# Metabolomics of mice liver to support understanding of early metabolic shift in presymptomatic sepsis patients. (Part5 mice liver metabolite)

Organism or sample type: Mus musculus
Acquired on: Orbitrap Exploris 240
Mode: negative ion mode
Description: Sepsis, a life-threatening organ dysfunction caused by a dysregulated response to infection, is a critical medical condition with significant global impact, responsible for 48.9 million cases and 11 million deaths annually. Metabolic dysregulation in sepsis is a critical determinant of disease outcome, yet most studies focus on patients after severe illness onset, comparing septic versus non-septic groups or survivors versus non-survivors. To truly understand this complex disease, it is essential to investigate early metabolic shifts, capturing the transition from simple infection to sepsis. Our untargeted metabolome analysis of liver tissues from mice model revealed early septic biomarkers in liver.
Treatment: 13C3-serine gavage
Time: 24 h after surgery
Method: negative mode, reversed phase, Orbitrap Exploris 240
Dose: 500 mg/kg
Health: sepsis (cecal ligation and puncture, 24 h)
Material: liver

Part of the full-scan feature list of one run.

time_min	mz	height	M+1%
6.05	319.097	1.7e5	-
6.05	734.385	1.5e5	31
6.05	347.089	1.4e5	-
6.05	876.342	1.3e5	-
6.05	438.073	9.6e4	-
6.05	332.014	9.4e4	-
6.05	371.230	9.1e4	21
6.05	817.434	6.9e4	-
6.05	432.160	6.1e4	-
6.05	357.214	5.9e4	-
6.05	199.109	5.8e4	-
6.07	365.097	2.1e5	-
6.07	350.021	1.6e5	-
6.07	339.992	1.4e5	-
6.07	473.187	1.1e5	-
6.07	422.192	6.8e4	-
6.07	340.999	6.8e4	-
6.07	395.170	6.5e4	-
6.07	348.160	5.8e4	-
6.08	715.419	3.4e5	81
6.08	392.108	1.9e5	-
6.08	320.128	1.1e5	-
6.08	359.193	8.4e4	-
6.08	346.102	8.4e4	-
6.08	448.138	7.0e4	-
6.08	389.147	6.8e4	-
6.09	89.024	3.9e5	-
6.09	334.144	2.2e5	13
6.09	423.037	1.6e5	-
6.09	316.188	1.6e5	-
6.09	380.183	1.4e5	-
6.09	494.176	1.3e5	-
6.09	344.183	1.1e5	-
6.09	413.008	9.0e4	-
6.09	378.039	8.9e4	-
6.09	671.370	8.9e4	62
6.09	430.180	8.8e4	-
6.09	171.012	7.9e4	-
6.09	866.485	6.5e4	-
6.10	302.172	3.0e5	14
6.10	318.149	3.0e5	-
6.10	414.186	2.7e5	-
6.10	387.189	1.7e5	-
6.10	366.167	1.5e5	14
6.10	432.142	1.1e5	-
6.10	416.165	1.1e5	-
6.10	761.315	9.0e4	-
6.10	684.333	6.1e4	-
6.10	405.251	5.9e4	-
6.11	364.049	2.7e5	-
6.11	357.251	2.3e5	-
6.11	674.343	1.2e5	88
6.11	354.021	1.1e5	-
6.11	315.118	9.7e4	-
6.11	444.196	9.4e4	-
6.11	688.366	9.3e4	87
6.11	356.017	6.3e4	-
6.11	587.271	6.1e4	-
6.11	437.053	5.8e4	-
6.11	462.205	5.5e4	-
6.12	320.162	1.9e5	-
6.12	599.317	1.4e5	67
6.12	402.150	1.2e5	-
6.12	366.015	1.1e5	-
6.12	329.183	8.7e4	-
6.12	434.155	7.6e4	-
6.12	295.079	6.7e4	-
6.12	156.103	5.6e4	-
6.13	358.198	3.6e5	-
6.13	406.050	3.4e5	16
6.13	346.162	2.6e5	16
6.13	375.121	2.0e5	-
6.13	508.191	1.9e5	-
6.13	396.022	1.6e5	-
6.13	408.178	1.3e5	27
6.13	462.186	8.8e4	-
6.13	361.053	7.9e4	22
6.13	201.124	7.8e4	-
6.13	385.993	5.7e4	-
6.13	463.260	5.7e4	-
6.14	491.291	2.3e5	24
6.14	274.120	1.8e5	-
6.14	286.177	1.6e5	-
6.14	350.172	1.5e5	-
6.14	260.104	1.3e5	-
6.14	336.157	1.3e5	-
6.14	636.343	1.0e5	64
6.14	630.384	9.5e4	-
6.14	586.272	9.1e4	-
6.14	641.400	8.0e4	-
6.15	385.257	3.0e5	-
6.15	378.167	2.6e5	20
6.15	349.013	2.4e5	-
6.15	348.005	2.4e5	-
6.15	329.081	1.6e5	-
6.15	364.188	1.3e5	-
6.15	343.149	1.2e5	-
6.15	431.288	1.2e5	20
6.15	319.052	1.1e5	-
6.15	532.163	1.1e5	-
6.15	407.144	1.0e5	-
6.15	530.356	1.0e5	34
6.15	338.984	9.4e4	-
6.15	297.143	9.2e4	-
6.15	271.070	8.8e4	-
6.15	558.236	7.7e4	-
6.15	370.084	7.5e4	-
6.15	365.131	6.0e4	-
6.15	464.165	6.0e4	-
6.15	357.025	5.7e4	-
6.15	485.224	5.5e4	-
6.15	417.000	5.5e4	-
6.15	185.166	5.4e4	-
6.15	328.073	5.2e4	-
6.16	366.215	2.7e5	16
6.16	586.358	2.1e5	-
6.16	318.167	2.0e5	-
6.16	145.051	1.8e5	-
6.16	552.783	1.8e5	-
6.16	642.322	1.6e5	-
6.16	372.214	1.3e5	-
6.16	355.029	9.7e4	-
6.16	518.320	8.9e4	-
6.16	451.169	8.2e4	-
6.16	366.046	8.1e4	-
6.16	542.263	7.0e4	-
6.16	432.160	6.9e4	-
6.16	387.225	5.9e4	-
6.16	548.208	5.8e4	-
6.16	348.160	5.5e4	-
6.18	142.051	1.2e5	-
6.18	148.044	1.2e5	-
6.18	399.225	5.9e4	-
6.18	279.951	5.6e4	-
6.18	446.176	5.4e4	-
6.19	370.002	3.3e5	-
6.19	703.364	1.6e5	37
6.19	335.034	1.4e5	-
6.19	359.974	1.4e5	-
6.19	858.899	1.3e5	129
6.19	325.005	1.3e5	-
6.19	303.096	1.2e5	-
6.19	117.056	1.0e5	-
6.19	371.999	9.0e4	-
6.19	360.982	8.9e4	-
6.19	359.193	6.1e4	-
6.19	337.034	5.9e4	-
6.19	286.141	5.8e4	-
6.19	334.026	5.7e4	-
6.19	173.082	5.5e4	-
6.19	761.431	5.4e4	-
6.19	371.084	5.3e4	-
6.20	364.036	3.0e5	26
6.20	354.007	2.0e5	32
6.20	430.210	1.2e5	-
6.20	466.208	1.0e5	-
6.20	258.146	8.8e4	-
6.20	544.224	8.6e4	-
6.20	389.984	7.5e4	-
6.20	333.107	7.3e4	-
6.20	571.790	5.5e4	-
6.20	614.279	5.3e4	-
6.21	102.949	3.3e5	-
6.21	272.162	2.0e5	-
6.21	740.411	1.7e5	-
6.21	259.130	1.2e5	-
6.21	188.035	1.1e5	-
6.21	389.223	8.4e4	-
6.21	568.260	7.5e4	-
6.21	371.230	7.1e4	-
6.21	386.155	6.4e4	-
6.21	374.157	6.4e4	-
6.22	388.173	3.2e5	-
6.22	392.183	2.4e5	-
6.22	758.442	1.1e5	-
6.22	501.218	7.3e4	43
6.22	909.497	6.0e4	-
6.22	336.157	5.7e4	-
6.22	429.160	5.4e4	-
6.22	423.202	5.3e4	-
6.23	827.500	2.0e5	-
6.23	402.149	1.8e5	-
6.23	324.133	1.2e5	-
6.23	358.117	9.6e4	-
6.23	650.856	8.7e4	-
6.23	362.175	7.3e4	-
6.24	330.167	2.6e5	18
6.24	406.050	2.2e5	-
6.24	322.118	2.2e5	-
6.24	400.134	1.9e5	-
6.24	791.958	1.8e5	96
6.24	288.157	1.6e5	-
6.24	436.134	1.4e5	-
6.24	396.022	1.4e5	-
6.24	341.183	1.3e5	-
6.24	375.121	1.1e5	-
6.24	254.115	1.0e5	-
6.24	316.152	8.4e4	-
6.24	757.438	7.5e4	-
6.24	382.175	6.1e4	-
